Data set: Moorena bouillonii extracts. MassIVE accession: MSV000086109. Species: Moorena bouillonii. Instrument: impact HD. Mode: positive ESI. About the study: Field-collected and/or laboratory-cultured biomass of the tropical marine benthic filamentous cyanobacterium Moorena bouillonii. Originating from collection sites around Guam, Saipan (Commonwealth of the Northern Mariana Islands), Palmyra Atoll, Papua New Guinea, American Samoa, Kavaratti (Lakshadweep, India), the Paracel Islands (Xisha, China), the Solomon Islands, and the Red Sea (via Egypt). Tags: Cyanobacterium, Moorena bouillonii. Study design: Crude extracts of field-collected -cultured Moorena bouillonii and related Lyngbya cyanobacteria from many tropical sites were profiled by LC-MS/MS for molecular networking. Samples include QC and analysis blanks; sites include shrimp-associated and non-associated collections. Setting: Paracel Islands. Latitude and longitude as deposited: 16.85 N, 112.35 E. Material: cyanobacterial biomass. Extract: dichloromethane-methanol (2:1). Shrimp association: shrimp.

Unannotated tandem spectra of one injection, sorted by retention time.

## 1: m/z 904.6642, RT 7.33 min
[904.6641:1.00],
[210.1313:0.27],
[902.6534:0.15],
[312.1703:0.09],
[901.6665:0.07],
[616.3947:0.06],
[224.1473:0.05],
[489.2897:0.05],
[262.1280:0.04],
[900.6719:0.04],
[602.3758:0.03],
[632.3856:0.03],
[211.1354:0.03],
[385.2616:0.03]

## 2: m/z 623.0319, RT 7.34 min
[623.0316:1.00],
[540.0042:0.83],
[477.9851:0.32],
[558.0151:0.24],
[393.9628:0.19],
[475.9903:0.18],
[455.9829:0.14],
[413.9696:0.12],
[415.9669:0.11],
[541.0062:0.09],
[331.9445:0.09],
[620.3879:0.07],
[351.9518:0.06],
[457.9798:0.05]

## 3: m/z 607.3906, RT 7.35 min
[495.2630:1.00],
[439.1985:0.56],
[496.2655:0.31],
[551.3267:0.30],
[383.1336:0.20],
[440.2009:0.14],
[552.3315:0.12],
[210.1318:0.10],
[607.3909:0.07],
[327.0678:0.07],
[497.2701:0.05],
[384.1390:0.05]

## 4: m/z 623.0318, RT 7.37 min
[623.0319:1.00],
[540.0038:0.73],
[477.9856:0.28],
[558.0148:0.27],
[393.9632:0.16],
[475.9889:0.16],
[455.9823:0.15],
[413.9702:0.11],
[415.9665:0.10],
[620.3881:0.10],
[495.2617:0.09],
[331.9442:0.08],
[541.0068:0.08],
[239.0742:0.07]

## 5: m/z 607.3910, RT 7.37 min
[495.2622:1.00],
[439.1981:0.63],
[496.2657:0.33],
[551.3274:0.31],
[383.1335:0.24],
[552.3317:0.15],
[440.2009:0.15],
[607.3890:0.07],
[384.1362:0.07],
[210.1315:0.06],
[327.0695:0.06],
[497.2668:0.05]

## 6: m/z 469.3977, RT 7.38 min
[469.3980:1.00],
[209.0609:0.02],
[467.3933:0.02],
[179.0479:0.01]

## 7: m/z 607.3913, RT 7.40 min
[495.2630:1.00],
[439.1986:0.53],
[551.3267:0.33],
[496.2667:0.32],
[383.1338:0.22],
[440.2021:0.16],
[552.3294:0.11],
[607.3936:0.08],
[497.2682:0.06],
[327.0691:0.06],
[384.1363:0.05],
[210.1311:0.03]

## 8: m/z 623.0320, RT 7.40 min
[623.0314:1.00],
[540.0045:0.75],
[477.9866:0.29],
[558.0154:0.25],
[495.2636:0.16],
[393.9643:0.16],
[475.9902:0.15],
[455.9827:0.13],
[415.9661:0.11],
[551.3267:0.10],
[620.3866:0.10],
[541.0061:0.10],
[413.9700:0.09],
[331.9461:0.08]

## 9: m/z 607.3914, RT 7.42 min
[495.2631:1.00],
[439.1983:0.57],
[496.2664:0.34],
[551.3270:0.29],
[383.1341:0.21],
[440.2013:0.15],
[552.3303:0.13],
[607.3896:0.07],
[327.0683:0.07],
[384.1361:0.07],
[497.2691:0.06],
[210.1317:0.05]

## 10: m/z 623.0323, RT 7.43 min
[623.0316:1.00],
[540.0040:0.79],
[477.9849:0.29],
[558.0157:0.28],
[495.2626:0.18],
[393.9636:0.18],
[475.9910:0.18],
[455.9828:0.15],
[620.3887:0.14],
[413.9706:0.13],
[415.9673:0.11],
[551.3275:0.11],
[541.0075:0.10],
[331.9442:0.08]

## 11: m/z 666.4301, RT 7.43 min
[495.2628:1.00],
[551.3263:0.71],
[629.3731:0.68],
[496.2658:0.37],
[607.3908:0.36],
[439.1982:0.33],
[552.3300:0.26],
[608.3933:0.14],
[630.3755:0.12],
[440.2033:0.10],
[383.1328:0.08],
[497.2668:0.06],
[553.3335:0.05]

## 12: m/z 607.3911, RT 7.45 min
[495.2627:1.00],
[439.1988:0.62],
[496.2671:0.39],
[551.3273:0.30],
[383.1330:0.25],
[210.1317:0.16],
[440.2006:0.14],
[552.3301:0.11],
[327.0669:0.09],
[497.2703:0.07],
[607.3903:0.07],
[384.1375:0.06],
[370.2897:0.06],
[605.4678:0.05]

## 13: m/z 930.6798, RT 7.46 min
[930.6800:1.00],
[928.6658:0.42],
[635.3760:0.28],
[417.2672:0.26],
[603.3831:0.24],
[602.3776:0.23],
[531.3406:0.13],
[620.3865:0.11],
[544.3701:0.10],
[636.3773:0.09],
[618.3739:0.09],
[224.1483:0.09],
[650.4014:0.07],
[632.3862:0.07]

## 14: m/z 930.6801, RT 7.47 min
[930.6799:1.00],
[928.6649:0.37],
[417.2667:0.28],
[635.3774:0.27],
[603.3845:0.23],
[602.3766:0.23],
[531.3373:0.14],
[544.3713:0.11],
[620.3877:0.09],
[636.3789:0.09],
[618.3727:0.09],
[224.1486:0.08],
[632.3888:0.08],
[206.1338:0.08]

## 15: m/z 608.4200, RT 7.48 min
[608.4191:1.00],
[210.1322:0.10],
[495.2639:0.03],
[605.4799:0.02],
[312.1684:0.02],
[606.4841:0.02],
[370.2884:0.01],
[605.4132:0.01],
[545.4512:0.01],
[496.2720:0.01],
[132.0405:0.01],
[163.0399:0.01],
[383.1345:0.01],
[171.0824:0.01]

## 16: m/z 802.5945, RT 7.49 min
[802.5939:1.00],
[224.1471:0.09],
[489.2895:0.06],
[262.1276:0.06],
[248.1115:0.05],
[210.1309:0.05],
[562.4061:0.04],
[362.1882:0.04],
[602.3790:0.03],
[603.3814:0.02],
[548.3840:0.02],
[124.0607:0.02],
[675.4966:0.02],
[448.3341:0.02]

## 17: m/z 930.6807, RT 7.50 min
[930.6796:1.00],
[417.2668:0.34],
[635.3759:0.31],
[603.3831:0.26],
[602.3781:0.24],
[928.6652:0.20],
[531.3401:0.16],
[618.3741:0.12],
[544.3690:0.12],
[636.3779:0.09],
[620.3875:0.09],
[224.1474:0.09],
[418.2682:0.09],
[206.1342:0.08]

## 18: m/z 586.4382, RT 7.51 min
[474.3097:1.00],
[530.3735:0.46],
[418.2448:0.42],
[475.3134:0.32],
[531.3763:0.18],
[586.4390:0.15],
[362.1808:0.12],
[419.2480:0.11],
[476.3181:0.08],
[529.4216:0.04],
[558.0126:0.04],
[584.6160:0.03]

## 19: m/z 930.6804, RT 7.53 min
[930.6801:1.00],
[417.2674:0.33],
[635.3765:0.29],
[603.3829:0.27],
[602.3775:0.24],
[531.3397:0.18],
[928.6646:0.16],
[544.3706:0.13],
[618.3737:0.13],
[636.3784:0.11],
[620.3895:0.10],
[418.2679:0.08],
[604.3865:0.08],
[206.1347:0.08]

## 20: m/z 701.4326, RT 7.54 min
[701.4327:1.00],
[699.4167:0.08],
[699.5182:0.01],
[667.3877:0.01],
[669.4092:0.01]

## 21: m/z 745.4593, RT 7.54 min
[745.4597:1.00],
[742.4645:0.02],
[702.4103:0.02],
[743.4653:0.01],
[693.4573:0.01],
[713.4335:0.01],
[701.4274:0.01],
[703.4070:0.01],
[743.5493:0.01]

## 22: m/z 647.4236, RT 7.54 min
[647.4235:1.00],
[608.4203:0.29],
[609.4230:0.08],
[479.2318:0.07],
[535.2938:0.05],
[423.1682:0.05],
[591.3620:0.04],
[480.2342:0.03],
[592.3613:0.02],
[644.3943:0.02],
[536.3002:0.01],
[645.3969:0.01],
[610.4269:0.01],
[645.5069:0.01]

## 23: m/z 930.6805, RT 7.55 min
[930.6799:1.00],
[635.3742:0.39],
[417.2672:0.38],
[603.3836:0.29],
[602.3768:0.27],
[531.3392:0.18],
[544.3700:0.14],
[618.3730:0.14],
[636.3793:0.14],
[620.3875:0.13],
[418.2690:0.12],
[928.6641:0.12],
[604.3878:0.09],
[206.1344:0.09]

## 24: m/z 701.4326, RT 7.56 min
[701.4317:1.00],
[699.4182:0.05],
[649.4294:0.01],
[669.4118:0.01],
[699.5289:0.01]

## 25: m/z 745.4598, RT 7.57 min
[745.4592:1.00],
[742.4596:0.03],
[743.4628:0.02],
[701.4327:0.01],
[702.4071:0.01],
[693.4556:0.01],
[713.4301:0.01],
[703.4114:0.01],
[692.4512:0.01]

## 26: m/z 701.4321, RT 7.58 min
[701.4321:1.00],
[699.4153:0.03],
[669.4108:0.01],
[649.4318:0.01]

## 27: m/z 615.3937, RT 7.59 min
[615.3936:1.00],
[210.1313:0.03],
[481.2818:0.02],
[312.1693:0.01],
[275.1047:0.01],
[224.1499:0.01],
[239.0740:0.01],
[211.1329:0.01]

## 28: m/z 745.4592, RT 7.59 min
[745.4587:1.00],
[742.4606:0.03],
[743.4616:0.02],
[702.4078:0.01],
[701.4312:0.01],
[693.4572:0.01],
[713.4324:0.01],
[714.4383:0.01]

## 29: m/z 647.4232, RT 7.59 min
[647.4227:1.00],
[535.2950:0.09],
[591.3593:0.08],
[479.2314:0.08],
[423.1656:0.04],
[536.2983:0.04],
[592.3622:0.04],
[480.2339:0.03],
[644.3919:0.02],
[367.0993:0.01],
[424.1697:0.01],
[537.3000:0.01],
[379.2905:0.01],
[645.4037:0.01]

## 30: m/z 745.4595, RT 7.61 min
[745.4587:1.00],
[742.4592:0.03],
[743.4634:0.02],
[702.4160:0.01],
[693.4548:0.01],
[701.4331:0.01],
[713.4320:0.01]

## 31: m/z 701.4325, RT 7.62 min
[701.4324:1.00],
[699.4166:0.02],
[649.4285:0.01]

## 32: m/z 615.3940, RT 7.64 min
[615.3937:1.00],
[481.2804:0.02],
[210.1317:0.01],
[275.1050:0.01],
[482.2849:0.01],
[312.1699:0.01]

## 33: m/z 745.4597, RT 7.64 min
[745.4593:1.00],
[742.4587:0.06],
[743.4625:0.03],
[701.4313:0.02],
[702.4174:0.01],
[713.4312:0.01],
[693.4576:0.01],
[714.4319:0.01],
[703.4241:0.01]

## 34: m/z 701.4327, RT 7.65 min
[701.4325:1.00],
[699.4158:0.02],
[669.4047:0.01]

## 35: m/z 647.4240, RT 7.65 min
[647.4227:1.00],
[591.3597:0.61],
[535.2949:0.60],
[592.3629:0.27],
[479.2320:0.23],
[536.2978:0.19],
[423.1668:0.09],
[480.2341:0.08],
[593.3640:0.05],
[537.3013:0.04],
[644.3929:0.03],
[424.1693:0.03]

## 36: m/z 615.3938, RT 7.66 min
[615.3936:1.00],
[481.2814:0.02],
[210.1320:0.01],
[275.1060:0.01],
[312.1709:0.01],
[482.2851:0.01]

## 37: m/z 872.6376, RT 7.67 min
[872.6374:1.00],
[602.3766:0.05],
[248.1111:0.04],
[489.2890:0.02],
[362.1851:0.02],
[603.3820:0.02],
[632.4503:0.01],
[759.5544:0.01],
[377.2596:0.01],
[491.3278:0.01],
[760.5541:0.01],
[518.3765:0.01],
[249.1146:0.01],
[490.2968:0.01]

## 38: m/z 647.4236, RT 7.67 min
[647.4227:1.00],
[591.3592:0.91],
[535.2958:0.83],
[479.2310:0.39],
[592.3624:0.35],
[536.2988:0.30],
[480.2358:0.12],
[423.1669:0.12],
[593.3659:0.07],
[537.3000:0.05],
[424.1691:0.04]

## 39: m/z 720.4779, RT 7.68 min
[720.4775:1.00],
[495.2632:0.44],
[551.3268:0.41],
[607.3908:0.32],
[663.4533:0.18],
[552.3326:0.17],
[496.2672:0.15],
[608.3932:0.14],
[647.4218:0.10],
[439.1985:0.09],
[420.1895:0.08],
[664.4562:0.07],
[363.1645:0.07],
[124.0615:0.06]

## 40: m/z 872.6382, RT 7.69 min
[872.6374:1.00],
[602.3785:0.06],
[248.1103:0.04],
[489.2894:0.03],
[362.1859:0.02],
[632.4494:0.02],
[603.3800:0.02],
[759.5517:0.01],
[377.2566:0.01],
[633.4529:0.01],
[491.3315:0.01],
[518.3748:0.01],
[324.1696:0.01],
[224.1495:0.01]

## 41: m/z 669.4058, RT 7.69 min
[669.4053:1.00],
[667.3941:0.01]

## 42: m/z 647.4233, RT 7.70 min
[647.4225:1.00],
[591.3588:0.87],
[535.2950:0.86],
[479.2307:0.47],
[592.3627:0.33],
[536.2977:0.29],
[423.1664:0.16],
[480.2352:0.15],
[593.3657:0.09],
[537.2999:0.07],
[424.1690:0.05],
[367.1013:0.03],
[481.2362:0.03]

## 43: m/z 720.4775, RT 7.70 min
[720.4775:1.00],
[495.2650:0.39],
[551.3254:0.37],
[647.4212:0.33],
[607.3896:0.32],
[718.4326:0.16],
[683.4220:0.16],
[717.4261:0.15],
[552.3286:0.15],
[608.3887:0.12],
[496.2677:0.12],
[663.4512:0.12],
[701.4709:0.11],
[664.4576:0.10]

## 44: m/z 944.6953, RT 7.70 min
[944.6956:1.00],
[616.3945:0.23],
[431.2808:0.20],
[649.3958:0.17],
[558.3844:0.14],
[634.4015:0.14],
[445.2995:0.13],
[333.2422:0.13],
[617.4003:0.13],
[210.1316:0.12],
[334.1742:0.09],
[375.2203:0.09],
[545.3594:0.09],
[489.2932:0.07]

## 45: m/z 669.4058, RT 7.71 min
[669.4053:1.00]

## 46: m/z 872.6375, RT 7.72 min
[872.6371:1.00],
[602.3765:0.04],
[248.1114:0.03],
[362.1851:0.03],
[632.4504:0.02],
[489.2892:0.02],
[603.3766:0.01],
[759.5509:0.01],
[518.3770:0.01],
[224.1485:0.01],
[377.2569:0.01],
[633.4557:0.01],
[618.4388:0.01],
[490.2901:0.01]

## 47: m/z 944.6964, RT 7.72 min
[944.6963:1.00],
[616.3924:0.31],
[431.2819:0.23],
[649.3922:0.18],
[617.4016:0.16],
[558.3824:0.14],
[445.2998:0.13],
[632.3861:0.12],
[210.1324:0.12],
[634.4010:0.11],
[334.1774:0.11],
[366.1647:0.09],
[545.3531:0.09],
[333.2418:0.08]

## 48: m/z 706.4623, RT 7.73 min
[669.4052:1.00],
[647.4221:0.38],
[535.2967:0.31],
[591.3593:0.29],
[670.4077:0.23],
[479.2308:0.18],
[648.4280:0.17],
[592.3628:0.13],
[536.2992:0.10],
[480.2352:0.06],
[649.4279:0.04],
[423.1672:0.04]

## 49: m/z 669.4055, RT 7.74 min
[669.4053:1.00]

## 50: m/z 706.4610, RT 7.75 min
[669.4053:1.00],
[647.4222:0.40],
[591.3585:0.33],
[535.2947:0.31],
[670.4088:0.25],
[479.2305:0.20],
[648.4261:0.18],
[592.3622:0.12],
[536.2982:0.10],
[480.2327:0.07],
[423.1671:0.05],
[649.4291:0.04]

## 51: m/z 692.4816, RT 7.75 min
[647.4219:1.00],
[591.3584:0.68],
[648.4252:0.60],
[535.2949:0.52],
[592.3605:0.25],
[479.2313:0.23],
[536.2999:0.19],
[649.4289:0.14],
[593.3632:0.07],
[480.2328:0.07],
[423.1682:0.07],
[671.4376:0.07],
[537.3013:0.03]

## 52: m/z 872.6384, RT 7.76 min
[872.6372:1.00],
[870.6243:0.06],
[602.3795:0.06],
[248.1140:0.04],
[362.1873:0.03],
[229.1269:0.03],
[603.3900:0.02],
[224.1458:0.02],
[518.3746:0.02],
[489.2935:0.02],
[633.4656:0.01],
[632.4386:0.01],
[225.1480:0.01],
[817.6337:0.01]

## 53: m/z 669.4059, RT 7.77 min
[669.4053:1.00]

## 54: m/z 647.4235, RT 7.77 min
[647.4235:1.00],
[591.3588:0.93],
[535.2954:0.92],
[479.2308:0.61],
[592.3627:0.37],
[536.2988:0.33],
[423.1674:0.21],
[480.2341:0.20],
[593.3664:0.07],
[537.3022:0.06],
[424.1700:0.05],
[367.1034:0.05],
[481.2392:0.03]

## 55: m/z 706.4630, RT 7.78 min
[669.4055:1.00],
[647.4227:0.44],
[591.3594:0.35],
[535.2953:0.31],
[670.4089:0.24],
[648.4268:0.21],
[479.2315:0.20],
[592.3622:0.15],
[536.2980:0.12],
[480.2346:0.06],
[423.1665:0.04],
[649.4311:0.04],
[593.3656:0.03]

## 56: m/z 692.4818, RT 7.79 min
[647.4229:1.00],
[591.3594:0.60],
[535.2950:0.50],
[648.4271:0.45],
[592.3622:0.29],
[479.2301:0.26],
[536.2972:0.16],
[649.4304:0.13],
[480.2336:0.07],
[671.4434:0.06],
[423.1676:0.05],
[593.3654:0.03],
[537.3033:0.03],
[523.2922:0.03]

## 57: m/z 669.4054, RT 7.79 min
[669.4056:1.00]

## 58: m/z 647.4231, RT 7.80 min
[535.2949:1.00],
[647.4229:0.94],
[591.3591:0.91],
[479.2309:0.65],
[592.3625:0.38],
[536.2987:0.35],
[480.2348:0.22],
[423.1666:0.22],
[593.3669:0.07],
[537.3022:0.07],
[424.1715:0.06],
[367.1013:0.05],
[481.2386:0.04]

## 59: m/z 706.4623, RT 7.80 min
[669.4050:1.00],
[647.4228:0.48],
[591.3591:0.40],
[535.2950:0.38],
[670.4091:0.26],
[479.2314:0.26],
[648.4258:0.21],
[592.3624:0.16],
[536.2978:0.12],
[480.2347:0.08],
[423.1665:0.06],
[649.4299:0.05],
[593.3669:0.03]

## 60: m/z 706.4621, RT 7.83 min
[669.4054:1.00],
[647.4228:0.45],
[535.2956:0.37],
[591.3590:0.36],
[670.4088:0.24],
[479.2312:0.23],
[648.4271:0.20],
[592.3616:0.15],
[536.2986:0.14],
[480.2355:0.08],
[423.1678:0.05],
[649.4311:0.05],
[537.3048:0.03],
[593.3682:0.03]

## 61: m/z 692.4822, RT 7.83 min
[647.4245:1.00],
[591.3591:0.68],
[535.2955:0.55],
[648.4274:0.47],
[592.3635:0.31],
[479.2307:0.30],
[536.2969:0.23],
[480.2367:0.12],
[649.4277:0.11],
[423.1663:0.08],
[593.3688:0.07],
[537.3027:0.06],
[671.4507:0.05],
[579.3593:0.04]

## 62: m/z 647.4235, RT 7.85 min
[535.2955:1.00],
[479.2312:0.77],
[591.3595:0.73],
[647.4230:0.72],
[536.2987:0.35],
[592.3629:0.34],
[423.1664:0.30],
[480.2341:0.25],
[424.1713:0.08],
[537.3054:0.07],
[367.1025:0.07],
[593.3656:0.07],
[481.2410:0.05]

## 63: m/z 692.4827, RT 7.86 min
[647.4225:1.00],
[591.3587:0.66],
[535.2967:0.61],
[648.4265:0.47],
[479.2316:0.34],
[592.3640:0.27],
[536.2981:0.25],
[649.4285:0.13],
[480.2321:0.11],
[593.3657:0.10],
[537.3052:0.09],
[579.3628:0.06],
[481.2414:0.06],
[671.4407:0.05]

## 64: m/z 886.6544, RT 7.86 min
[886.6529:1.00],
[616.3954:0.04],
[262.1281:0.04],
[224.1476:0.04],
[489.2915:0.03],
[759.5480:0.02],
[646.4694:0.02],
[376.2023:0.02],
[532.3984:0.02],
[591.2620:0.02],
[617.4005:0.02],
[647.4706:0.01],
[760.5598:0.01],
[604.4280:0.01]

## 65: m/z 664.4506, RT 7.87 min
[535.2950:1.00],
[495.2626:0.83],
[479.2315:0.77],
[647.4249:0.77],
[591.3583:0.74],
[551.3273:0.73],
[607.3911:0.38],
[536.2953:0.37],
[592.3605:0.32],
[496.2658:0.31],
[648.4261:0.30],
[439.2000:0.29],
[552.3268:0.29],
[480.2369:0.28]

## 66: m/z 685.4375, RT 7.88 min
[685.4370:1.00],
[683.4149:0.01]

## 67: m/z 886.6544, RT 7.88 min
[886.6534:1.00],
[262.1271:0.05],
[616.3950:0.04],
[489.2916:0.03],
[376.2023:0.02],
[224.1480:0.02],
[759.5550:0.02],
[617.3986:0.02],
[646.4647:0.02],
[532.3931:0.01],
[609.2689:0.01],
[760.5540:0.01],
[591.2598:0.01],
[377.2593:0.01]

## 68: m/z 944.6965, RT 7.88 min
[944.6957:1.00],
[602.3775:0.18],
[603.3797:0.04],
[362.1859:0.02],
[248.1100:0.02],
[489.2889:0.02],
[634.4016:0.02],
[942.6873:0.02],
[616.3920:0.02],
[620.3969:0.02],
[210.1299:0.01],
[617.4011:0.01],
[224.1462:0.01],
[333.2392:0.01]

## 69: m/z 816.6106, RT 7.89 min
[816.6119:1.00],
[224.1473:0.15],
[362.1854:0.08],
[602.3815:0.08],
[248.1083:0.06],
[576.4251:0.05],
[489.2899:0.04],
[210.1320:0.04],
[562.4104:0.03],
[225.1517:0.02],
[462.3515:0.02],
[152.0566:0.02],
[685.4340:0.02],
[246.1345:0.02]

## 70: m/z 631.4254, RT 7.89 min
[631.4257:1.00],
[352.1648:0.12],
[239.0743:0.09],
[629.4116:0.08],
[479.2711:0.07],
[374.2585:0.06],
[232.1149:0.03],
[225.0581:0.03],
[210.1331:0.02],
[353.1674:0.02],
[573.4831:0.02],
[481.2826:0.02],
[629.4953:0.01],
[250.1241:0.01]

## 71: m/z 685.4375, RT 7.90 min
[685.4368:1.00]

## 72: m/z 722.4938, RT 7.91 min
[685.4365:1.00],
[551.3266:0.48],
[495.2633:0.42],
[607.3909:0.41],
[663.4538:0.27],
[686.4401:0.27],
[552.3303:0.18],
[608.3935:0.17],
[496.2664:0.13],
[664.4572:0.13],
[439.1989:0.08],
[609.3961:0.04],
[665.4609:0.04],
[553.3344:0.03]

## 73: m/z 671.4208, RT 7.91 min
[671.4211:1.00],
[631.4239:0.17],
[669.4068:0.15],
[632.4263:0.09],
[668.5555:0.05],
[669.5714:0.04],
[629.4119:0.03],
[651.5533:0.03],
[650.5496:0.03],
[613.5090:0.01]

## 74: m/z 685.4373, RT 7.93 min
[685.4370:1.00]

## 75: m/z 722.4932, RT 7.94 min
[551.3271:1.00],
[495.2628:0.92],
[607.3909:0.90],
[685.4368:0.81],
[663.4542:0.59],
[608.3938:0.39],
[552.3300:0.37],
[496.2668:0.30],
[664.4578:0.28],
[686.4412:0.21],
[439.1987:0.18],
[609.3968:0.08],
[553.3342:0.07],
[665.4619:0.07]

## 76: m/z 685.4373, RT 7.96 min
[685.4374:1.00]

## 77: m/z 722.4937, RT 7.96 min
[551.3273:1.00],
[495.2637:0.93],
[607.3914:0.88],
[663.4553:0.54],
[685.4379:0.51],
[552.3307:0.40],
[608.3955:0.38],
[496.2675:0.30],
[664.4590:0.26],
[439.1987:0.18],
[686.4420:0.13],
[609.3981:0.08],
[553.3337:0.08],
[665.4618:0.06]

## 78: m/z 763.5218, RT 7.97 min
[101.0419:1.00],
[102.0986:0.58],
[98.0411:0.11],
[607.3932:0.07],
[725.3778:0.06],
[495.2704:0.06],
[102.0478:0.05],
[663.4608:0.04],
[551.3232:0.04],
[97.0466:0.03]

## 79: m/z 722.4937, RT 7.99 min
[551.3276:1.00],
[495.2635:0.96],
[607.3916:0.88],
[663.4554:0.56],
[685.4379:0.49],
[552.3305:0.37],
[608.3948:0.37],
[496.2678:0.33],
[664.4579:0.25],
[439.1998:0.19],
[686.4428:0.12],
[609.3992:0.09],
[553.3323:0.07],
[665.4609:0.06]

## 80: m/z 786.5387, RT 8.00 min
[124.0609:1.00],
[607.3926:0.35],
[551.3307:0.34],
[495.2608:0.28],
[663.4540:0.23],
[123.0655:0.22],
[125.0574:0.18],
[608.3933:0.13],
[664.4643:0.12],
[496.2674:0.11],
[552.3317:0.09],
[122.0696:0.08],
[665.4590:0.05],
[439.1969:0.04]

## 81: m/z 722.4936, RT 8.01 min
[551.3275:1.00],
[495.2638:0.94],
[607.3910:0.94],
[663.4547:0.64],
[685.4368:0.50],
[608.3942:0.42],
[552.3304:0.42],
[496.2672:0.31],
[664.4584:0.30],
[439.1997:0.19],
[686.4399:0.12],
[553.3351:0.08],
[609.3987:0.07],
[665.4622:0.07]

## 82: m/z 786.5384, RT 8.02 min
[124.0612:1.00],
[607.3919:0.26],
[551.3248:0.24],
[663.4551:0.22],
[495.2594:0.21],
[123.0660:0.19],
[608.3949:0.13],
[552.3293:0.13],
[125.0582:0.11],
[496.2650:0.09],
[664.4596:0.09],
[122.0700:0.09],
[439.1976:0.07]

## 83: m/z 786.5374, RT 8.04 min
[124.0612:1.00],
[607.3904:0.33],
[123.0670:0.31],
[663.4568:0.28],
[551.3297:0.28],
[495.2610:0.25],
[122.0701:0.14],
[664.4562:0.13],
[125.0591:0.12],
[552.3336:0.11],
[608.3960:0.11],
[496.2670:0.10],
[553.3370:0.08],
[665.4562:0.04]

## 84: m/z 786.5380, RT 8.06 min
[124.0614:1.00],
[663.4535:0.27],
[607.3866:0.26],
[551.3279:0.24],
[495.2630:0.21],
[608.4052:0.19],
[123.0648:0.12],
[125.0573:0.10],
[552.3321:0.08],
[439.1977:0.07],
[122.0683:0.07],
[664.4585:0.07],
[609.4048:0.06],
[496.2665:0.06]

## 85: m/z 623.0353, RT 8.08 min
[623.0283:1.00],
[540.0052:0.76],
[393.9670:0.31],
[477.9810:0.28],
[558.0128:0.19]

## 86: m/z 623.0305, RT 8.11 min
[623.0291:1.00],
[539.9982:0.83],
[558.0225:0.29],
[477.9789:0.18],
[475.9921:0.16],
[455.9797:0.13]

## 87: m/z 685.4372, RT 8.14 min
[685.4371:1.00]

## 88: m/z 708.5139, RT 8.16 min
[551.3264:1.00],
[607.3911:0.94],
[495.2635:0.93],
[663.4542:0.74],
[552.3307:0.45],
[608.3932:0.42],
[496.2664:0.37],
[664.4570:0.32],
[439.1983:0.13],
[609.4003:0.10],
[687.4767:0.08],
[665.4637:0.07],
[553.3317:0.06],
[497.2681:0.05]

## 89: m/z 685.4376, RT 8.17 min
[685.4375:1.00]

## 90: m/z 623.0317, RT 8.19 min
[623.0310:1.00],
[540.0038:0.85],
[620.3875:0.66],
[239.0740:0.46],
[477.9852:0.35],
[366.1817:0.32],
[621.3925:0.32],
[558.0157:0.27],
[393.9624:0.20],
[479.2713:0.19],
[455.9809:0.15],
[475.9881:0.15],
[413.9691:0.13],
[541.0065:0.12]

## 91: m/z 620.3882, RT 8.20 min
[620.3882:1.00],
[540.0049:1.00],
[239.0745:0.82],
[366.1812:0.55],
[477.9852:0.41],
[558.0162:0.27],
[393.9634:0.26],
[479.2683:0.25],
[455.9846:0.20],
[475.9908:0.20],
[413.9721:0.15],
[224.1478:0.15],
[331.9446:0.13],
[415.9642:0.13]
